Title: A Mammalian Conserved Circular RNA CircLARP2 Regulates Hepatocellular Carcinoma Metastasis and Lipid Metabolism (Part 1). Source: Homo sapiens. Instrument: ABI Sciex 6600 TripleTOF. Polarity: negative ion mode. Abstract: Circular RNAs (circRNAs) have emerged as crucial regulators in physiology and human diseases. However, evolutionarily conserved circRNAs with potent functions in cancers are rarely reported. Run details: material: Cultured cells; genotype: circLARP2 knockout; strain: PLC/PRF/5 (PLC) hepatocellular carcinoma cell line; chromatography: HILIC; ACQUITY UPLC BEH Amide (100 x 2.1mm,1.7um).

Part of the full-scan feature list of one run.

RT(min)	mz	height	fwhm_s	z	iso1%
3.49	201.101	3.2e3	6	-	-
3.49	195.974	2.0e3	7	-	-
3.49	394.143	1.7e3	3	-	-
3.49	140.974	1.5e3	8	-	-
3.49	229.028	1.3e3	5	-	-
3.50	283.068	9.3e3	8	-	-
3.50	375.131	8.0e3	6	1	26
3.50	195.040	2.1e3	6	-	-
3.50	139.050	2.0e3	4	-	-
3.50	301.982	1.2e3	10	-	-
3.52	360.161	4.9e3	3	-	-
3.52	190.038	2.6e3	9	-	-
3.52	295.075	2.6e3	4	-	-
3.52	176.040	2.1e3	4	-	-
3.52	255.089	1.7e3	6	-	-
3.53	489.236	7.2e3	5	-	-
3.53	358.091	2.7e3	5	1	22
3.53	327.140	1.5e3	4	-	-
3.53	188.093	1.4e3	3	-	-
3.54	217.064	6.0e3	9	1	21
3.54	304.108	2.6e3	7	-	-
3.54	266.239	1.9e3	7	-	-
3.54	751.411	1.4e3	5	1	34
3.55	183.077	5.1e3	5	-	-
3.55	353.121	1.8e3	5	-	-
3.55	139.087	1.1e3	3	-	-
3.56	312.093	3.5e3	5	-	-
3.57	312.097	2.5e3	5	-	-
3.57	409.985	2.1e3	3	-	-
3.57	96.924	1.1e3	2	-	-
3.58	269.078	6.5e3	12	-	-
3.58	293.070	3.8e3	7	-	-
3.58	243.173	2.9e3	5	-	-
3.58	514.284	2.8e3	3	-	-
3.58	227.105	1.7e3	5	-	-
3.58	352.130	1.3e3	5	-	-
3.58	172.061	1.2e3	5	-	-
3.59	135.031	4.7e3	11	-	-
3.59	350.112	3.8e3	5	-	-
3.59	263.136	1.5e3	3	-	-
3.59	329.481	1.3e3	9	-	-
3.59	262.091	1.3e3	4	-	-
3.59	335.111	1.2e3	8	-	-
3.59	484.283	1.1e3	5	-	-
3.60	172.098	8.3e3	5	1	12
3.60	344.113	6.2e3	4	1	25
3.60	560.280	3.6e3	3	1	36
3.60	130.087	3.5e3	5	-	-
3.60	178.050	2.9e3	4	-	-
3.60	543.137	2.2e3	3	1	33
3.60	61.987	2.0e3	5	-	-
3.62	344.165	2.0e3	3	-	-
3.62	162.039	1.5e3	3	-	-
3.63	295.074	1.8e3	4	-	-
3.63	233.077	1.2e3	8	-	-
3.64	424.153	7.8e3	3	1	27
3.64	359.074	6.2e3	6	1	27
3.64	245.060	1.2e3	4	-	-
3.65	456.121	5.1e3	5	-	-
3.65	348.192	3.3e3	4	-	-
3.65	329.173	1.7e3	6	-	-
3.65	515.990	1.4e3	12	-	-
3.65	357.986	1.1e3	6	-	-
3.66	561.140	3.4e3	3	-	-
3.66	328.225	2.9e3	4	1	15
3.66	134.037	2.5e3	4	-	-
3.66	285.027	2.2e3	5	-	-
3.66	390.173	2.2e3	5	-	-
3.66	475.064	1.7e3	4	-	-
3.67	447.072	5.1e3	4	-	-
3.67	697.362	3.5e3	5	1	29
3.67	1143.649	2.5e3	4	-	-
3.67	462.992	1.7e3	10	-	-
3.67	315.090	1.5e3	7	-	-
3.67	383.483	1.4e3	7	-	-
3.67	560.147	1.2e3	4	-	-
3.67	408.997	1.2e3	6	-	-
3.67	435.491	1.1e3	9	-	-
3.69	193.980	2.1e3	10	-	-
3.69	249.087	2.1e3	7	-	-
3.69	358.202	1.8e3	5	-	-
3.69	597.301	1.6e3	5	-	-
3.69	695.344	1.5e3	6	-	-
3.69	382.486	1.3e3	7	-	-
3.69	142.972	1.2e3	10	-	-
3.69	330.482	1.2e3	12	-	-
3.70	154.063	1.6e3	10	-	-
3.70	380.099	1.1e3	3	-	-
3.71	273.128	8.1e3	4	-	-
3.71	293.149	3.5e3	6	-	-
3.71	142.050	2.4e3	6	-	-
3.71	409.987	1.9e3	5	-	-
3.71	354.987	1.7e3	10	-	-
3.71	140.976	1.5e3	12	-	-
3.72	148.043	2.4e3	5	-	-
3.72	441.135	1.6e3	6	-	-
3.72	527.254	1.5e3	3	-	-
3.72	455.203	1.5e3	3	-	-
3.72	303.979	1.5e3	14	-	-
3.72	357.981	1.1e3	4	-	-
3.72	384.484	1.1e3	7	-	-
3.73	197.057	6.2e3	4	-	-
3.73	301.985	2.4e3	8	-	-
3.73	195.977	2.3e3	12	-	-
3.73	263.103	1.6e3	8	-	-
3.75	208.096	7.1e3	5	-	-
3.75	314.109	2.6e3	5	-	-
3.75	162.022	1.9e3	5	-	-
3.75	411.125	1.1e3	3	-	-
3.75	265.089	1.1e3	3	-	-
3.76	275.102	7.3e3	5	-	-
3.76	229.120	6.9e3	5	-	-
3.76	300.037	5.3e3	7	-	-
3.76	124.989	4.3e3	3	-	-
3.76	196.029	4.2e3	4	-	-
3.76	229.156	4.0e3	5	-	-
3.76	279.135	3.9e3	4	-	-
3.76	177.034	3.9e3	5	-	-
3.76	194.047	3.6e3	5	-	-
3.76	293.114	3.3e3	3	-	-
3.76	314.082	3.2e3	3	-	-
3.76	215.140	3.1e3	3	-	-
3.76	344.179	2.9e3	5	-	-
3.76	631.318	2.8e3	3	-	-
3.76	199.072	2.8e3	5	-	-
3.76	277.090	2.7e3	6	-	-
3.76	192.031	2.6e3	5	-	-
3.76	311.107	2.6e3	4	-	-
3.76	333.149	2.4e3	5	-	-
3.76	300.194	2.2e3	3	-	-
3.76	158.081	2.0e3	3	-	-
3.76	146.043	1.9e3	4	-	-
3.76	137.987	1.6e3	3	-	-
3.76	79.957	1.5e3	5	-	-
3.76	347.058	1.5e3	7	-	-
3.76	443.135	1.3e3	5	-	-
3.76	251.067	1.1e3	3	-	-
3.76	492.128	1.1e3	3	-	-
3.77	128.892	7.9e3	4	-	-
3.77	344.060	7.2e3	2	-	-
3.77	132.886	6.1e3	3	-	-
3.77	144.869	5.5e3	14	-	-
3.77	286.178	5.4e3	3	-	-
3.77	234.080	5.4e3	4	-	-
3.77	266.090	5.2e3	5	-	-
3.77	259.129	4.9e3	7	-	-
3.77	300.043	4.6e3	7	-	-
3.77	167.047	3.8e3	5	-	-
3.77	567.352	3.2e3	4	-	-
3.77	345.060	3.1e3	5	-	-
3.77	125.069	2.9e3	3	-	-
3.77	157.061	2.5e3	5	-	-
3.77	148.862	2.5e3	16	-	-
3.77	261.089	2.4e3	10	-	-
3.77	786.538	2.4e3	4	-	-
3.77	107.051	2.0e3	5	-	-
3.77	372.154	2.0e3	4	-	-
3.77	245.059	1.9e3	6	-	-
3.77	777.457	1.7e3	3	-	-
3.77	834.529	1.6e3	4	-	-
3.77	129.890	1.6e3	8	-	-
3.77	761.509	1.4e3	4	-	-
3.77	248.078	1.3e3	3	-	-
3.77	227.068	1.2e3	3	-	-
3.77	346.069	1.2e3	5	-	-
3.78	198.954	9.6e3	3	-	-
3.78	130.889	9.5e3	5	-	-
3.78	431.198	8.9e3	3	1	23
3.78	269.054	7.7e3	3	-	-
3.78	146.867	6.1e3	15	-	-
3.78	255.034	5.4e3	4	-	-
3.78	92.927	5.4e3	16	-	-
3.78	100.004	5.3e3	4	-	-
3.78	78.959	3.4e3	3	-	-
3.78	261.054	3.1e3	5	-	-
3.78	385.252	2.8e3	5	-	-
3.78	664.422	2.1e3	3	-	-
3.78	74.025	2.0e3	4	-	-
3.78	131.890	1.9e3	4	-	-
3.78	82.954	1.8e3	10	-	-
3.78	346.139	1.7e3	4	-	-
3.78	183.042	1.5e3	3	-	-
3.78	214.108	1.3e3	5	-	-
3.78	284.773	1.3e3	4	-	-
3.78	144.029	1.3e3	5	-	-
3.78	306.035	1.2e3	5	-	-
3.78	164.072	1.1e3	3	-	-
3.79	190.036	8.8e3	3	-	-
3.79	157.122	2.7e3	6	-	-
3.79	316.082	2.3e3	5	-	-
3.79	358.093	2.0e3	4	-	-
3.79	258.054	1.8e3	5	-	-
3.79	429.232	1.6e3	5	-	-
3.79	243.041	1.4e3	5	-	-
3.79	343.127	1.3e3	3	-	-
3.79	141.069	1.2e3	5	-	-
3.80	218.103	9.0e3	3	-	-
3.80	216.982	7.2e3	3	-	-
3.80	116.929	6.5e3	3	-	-
3.80	247.074	6.0e3	3	-	-
3.80	135.894	4.3e3	5	-	-
3.80	61.018	4.0e3	6	-	-
3.80	164.836	3.2e3	17	-	-
3.80	99.926	2.8e3	7	-	-
3.80	195.034	2.3e3	5	-	-
3.80	568.335	1.6e3	6	-	-
3.80	194.905	1.5e3	3	-	-
3.80	134.047	1.2e3	3	-	-
3.80	244.083	1.1e3	2	-	-
3.81	121.029	2.2e3	4	-	-
3.81	155.910	1.7e3	3	-	-
3.81	157.907	1.7e3	3	-	-
3.81	329.061	1.6e3	3	-	-
3.81	137.890	1.6e3	5	-	-
3.82	248.081	5.9e3	3	-	-
3.82	243.967	2.6e3	7	1	19
3.82	151.059	2.1e3	5	-	-
3.82	171.048	1.1e3	5	-	-
3.84	270.973	3.5e3	5	-	-
3.84	155.864	1.4e3	5	-	-
3.84	171.025	1.1e3	5	-	-
3.85	155.952	2.7e3	4	-	-
3.85	153.868	2.1e3	5	-	-
3.86	71.015	7.0e3	5	-	-
3.86	89.483	1.6e3	4	-	-
3.86	185.468	1.3e3	7	-	-
3.86	291.051	1.2e3	8	-	-
3.87	162.839	9.3e3	19	-	-
3.87	293.031	7.7e3	5	-	-
3.87	160.842	7.1e3	18	-	-
3.87	88.752	6.1e3	6	-	-
3.87	307.038	5.1e3	7	-	-
3.87	186.465	4.1e3	6	-	-
3.87	201.800	3.1e3	7	-	-
3.87	291.058	2.6e3	5	-	-
3.87	222.019	2.3e3	4	-	-
3.87	413.039	1.5e3	4	-	-
3.87	193.816	1.1e3	10	-	-
3.88	87.009	7.6e3	6	-	-
3.88	115.020	4.5e3	10	-	-
3.88	403.060	2.2e3	4	-	-
3.89	367.035	6.1e3	3	-	-
3.89	568.267	3.4e3	5	-	-
3.89	269.055	3.2e3	7	-	-
3.89	114.025	1.4e3	8	-	-
3.89	301.049	1.3e3	4	-	-
3.89	258.077	1.3e3	3	-	-
3.89	132.012	1.2e3	7	-	-
3.90	233.077	3.3e3	7	-	-
3.90	259.074	1.2e3	4	-	-
3.91	217.011	3.5e3	6	-	-
3.91	300.158	1.5e3	3	-	-
3.92	248.084	7.0e3	9	-	-
3.92	525.306	2.6e3	4	-	-
3.92	546.282	1.3e3	6	1	29
3.93	599.323	7.2e3	3	-	-
3.93	151.060	5.0e3	4	-	-
3.93	598.306	1.5e3	4	-	-
3.93	147.068	1.3e3	4	-	-
3.93	144.101	1.2e3	8	1	15
3.93	219.176	1.1e3	21	-	-
3.94	135.895	1.7e3	8	-	-
3.94	239.987	1.4e3	5	-	-
3.94	245.083	1.4e3	4	-	-
3.94	155.866	1.3e3	10	-	-
3.94	544.275	1.2e3	4	-	-
3.95	243.062	7.6e3	5	-	-
3.95	171.139	1.6e3	20	-	-
3.95	103.039	1.4e3	9	-	-
3.95	651.350	1.1e3	3	-	-
3.96	138.018	1.5e3	5	-	-
3.98	270.975	3.4e3	6	-	-
3.98	290.063	1.5e3	6	-	-
3.98	1058.640	1.4e3	5	1	65
3.98	330.165	1.1e3	8	-	-
3.99	496.267	3.6e3	5	-	-
3.99	625.336	3.2e3	4	-	-
3.99	217.051	2.1e3	5	-	-
4.00	623.320	7.8e3	3	1	37
4.00	622.305	4.3e3	5	-	-
4.00	180.053	2.5e3	5	-	-
4.00	352.104	2.3e3	5	1	22
4.00	291.100	1.3e3	6	-	-
4.00	87.011	1.2e3	5	-	-
4.00	116.928	1.2e3	6	-	-
4.01	294.036	2.2e3	4	-	-
4.01	643.285	2.1e3	5	1	38
4.02	121.029	3.3e3	8	1	12
4.02	609.310	2.1e3	4	-	-
4.02	494.247	2.0e3	5	-	-
4.02	215.107	1.9e3	4	-	-
4.02	339.110	1.4e3	7	-	-
4.02	287.056	1.3e3	5	-	-
4.02	200.063	1.2e3	8	-	-
4.02	73.030	1.2e3	10	-	-
4.02	188.089	1.1e3	4	-	-
4.03	192.052	6.6e3	5	1	13
4.03	657.278	2.2e3	3	1	29
4.03	611.321	1.9e3	4	-	-
4.03	129.018	1.7e3	5	-	-
4.03	160.041	1.5e3	5	-	-
4.03	174.014	1.1e3	3	-	-
4.03	152.035	1.1e3	11	-	-
4.04	197.056	7.0e3	5	-	-
4.04	91.023	4.1e3	3	-	-
4.04	527.165	2.8e3	3	1	47
4.04	289.003	2.2e3	3	-	-
4.04	474.098	1.5e3	4	-	-
4.04	316.019	1.5e3	5	-	-
4.04	167.047	1.2e3	7	-	-
4.04	247.016	1.1e3	5	-	-
4.05	123.055	3.3e3	5	-	-
4.05	329.061	2.8e3	4	1	22
4.05	153.066	2.5e3	5	-	-
4.05	485.080	1.5e3	3	-	-
4.05	343.055	1.2e3	6	-	-
4.05	331.997	1.2e3	4	-	-
4.06	595.288	3.0e3	3	1	32
4.06	165.019	2.6e3	5	-	-
4.06	585.306	2.5e3	5	1	35
4.06	304.976	1.3e3	5	-	-
4.06	283.066	1.2e3	5	-	-
4.06	343.061	1.1e3	5	-	-
4.08	215.033	5.5e3	4	1	8
4.08	276.079	3.3e3	3	-	-
4.08	258.055	2.2e3	7	-	-
4.08	585.300	1.9e3	5	1	47
4.08	408.133	1.6e3	4	-	-
4.08	366.108	1.2e3	3	-	-
4.09	138.020	1.6e3	11	-	-
4.10	571.291	9.7e3	3	1	29
4.10	171.027	1.3e3	9	-	-
4.10	364.069	1.1e3	3	-	-
4.11	269.089	8.2e3	4	-	-
4.11	318.096	3.4e3	3	-	-
4.11	300.091	3.1e3	3	-	-
4.11	219.012	2.6e3	3	-	-
4.11	218.016	2.5e3	4	-	-
4.12	231.134	1.3e3	5	-	-
4.12	161.044	1.2e3	7	-	-
4.13	351.132	6.9e3	5	-	-
4.13	276.086	6.9e3	4	-	-
4.13	569.276	1.7e3	4	-	-
4.13	623.083	1.1e3	3	-	-
4.14	369.108	9.1e3	5	-	-
4.14	635.344	1.9e3	5	1	35
4.14	668.121	1.5e3	4	1	40
4.14	570.138	1.3e3	3	-	-
4.16	424.175	6.3e3	4	-	-
4.16	246.073	4.7e3	5	-	-
4.16	238.003	4.7e3	5	-	-
4.16	344.133	3.6e3	6	-	-
4.16	240.002	2.3e3	5	-	-
4.16	103.055	2.1e3	5	-	-
4.16	534.107	1.3e3	3	-	-
4.17	116.051	6.2e3	5	1	11
4.17	445.125	4.4e3	5	1	29
4.17	159.093	4.3e3	5	-	-
4.17	483.083	3.8e3	3	-	-
4.17	504.094	3.6e3	5	-	-
4.17	202.071	3.3e3	8	-	-
4.17	142.050	3.0e3	7	-	-
4.17	163.563	2.3e3	7	-	-
4.17	542.050	2.1e3	4	-	-
4.17	602.074	2.1e3	5	-	-
4.17	661.043	2.1e3	5	-	-
4.17	277.014	2.0e3	5	-	-
4.17	488.009	1.5e3	5	-	-
4.17	707.134	1.5e3	3	-	-
4.17	465.082	1.4e3	4	-	-
4.17	759.020	1.1e3	4	-	-
4.18	369.024	2.6e3	5	-	-
4.18	100.041	2.1e3	4	-	-
4.18	72.009	1.8e3	5	-	-
4.18	70.030	1.5e3	3	-	-
4.18	565.059	1.1e3	4	-	-
4.19	360.026	6.0e3	7	1	17
4.19	399.035	2.6e3	7	-	-
4.19	534.970	2.0e3	4	-	-
4.19	634.140	1.7e3	3	-	-
4.19	412.950	1.3e3	4	-	-
4.19	99.007	1.2e3	3	-	-
4.19	201.027	1.1e3	3	-	-
4.20	458.004	7.9e3	8	1	28
4.20	436.995	5.1e3	9	-	-
4.20	280.104	2.9e3	7	-	-
4.20	317.146	1.7e3	4	-	-
4.20	393.107	1.7e3	4	-	-
4.20	238.997	1.5e3	5	-	-
4.20	303.060	1.5e3	3	-	-
4.21	627.054	6.4e3	5	-	-
4.21	555.982	5.6e3	13	-	-
4.21	600.153	4.8e3	4	1	28
4.21	508.061	2.8e3	6	-	-
4.21	470.108	2.7e3	5	-	-
4.21	568.091	2.1e3	4	-	-
4.21	412.084	1.8e3	4	-	-
4.21	557.973	1.8e3	8	-	-
4.21	497.013	1.6e3	11	-	-
4.21	502.178	1.6e3	3	-	-
